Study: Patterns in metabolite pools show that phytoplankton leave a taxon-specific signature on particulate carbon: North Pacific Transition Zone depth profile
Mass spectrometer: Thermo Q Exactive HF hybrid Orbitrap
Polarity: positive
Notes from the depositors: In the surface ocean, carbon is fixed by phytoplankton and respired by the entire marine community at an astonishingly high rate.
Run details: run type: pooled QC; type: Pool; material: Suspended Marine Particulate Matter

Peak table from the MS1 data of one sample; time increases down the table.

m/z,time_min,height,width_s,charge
64.065,6.32,3.2e4,32,-
414.259,6.32,3.2e4,24,-
177.102,6.32,3.0e4,18,-
233.121,6.34,1.6e5,24,-
108.056,6.34,3.5e4,73,-
155.081,6.36,1.4e5,27,-
126.074,6.36,6.5e4,102,-
230.103,6.36,3.8e4,25,-
126.055,6.36,3.7e4,8,-
184.108,6.36,3.6e4,15,-
233.140,6.36,3.4e4,12,-
152.107,6.36,3.0e4,15,-
100.051,6.36,2.9e4,5,-
112.059,6.36,2.9e4,5,-
298.274,6.36,2.8e4,13,-
266.223,6.37,9.0e4,244,-
164.093,6.37,4.6e4,57,-
209.128,6.37,3.4e4,28,-
210.160,6.39,1.4e5,296,-
316.284,6.39,5.2e4,82,-
394.189,6.39,5.0e4,59,-
362.067,6.39,3.7e4,66,-
284.295,6.39,3.4e4,15,-
215.103,6.39,3.2e4,10,-
135.092,6.39,3.1e4,14,-
165.077,6.40,1.1e5,28,-
152.118,6.40,4.3e4,77,-
133.076,6.40,3.6e4,21,-
71.061,6.40,3.3e4,13,-
213.094,6.42,1.3e5,5,-
447.160,6.42,4.2e4,22,-
93.045,6.42,3.7e4,26,-
196.144,6.43,5.5e4,82,-
194.092,6.43,4.6e4,111,-
225.123,6.43,3.9e4,36,-
168.088,6.43,3.3e4,32,-
159.076,6.43,3.1e4,7,-
275.143,6.46,4.9e4,72,-
244.133,6.46,4.0e4,13,-
115.087,6.46,3.9e4,35,-
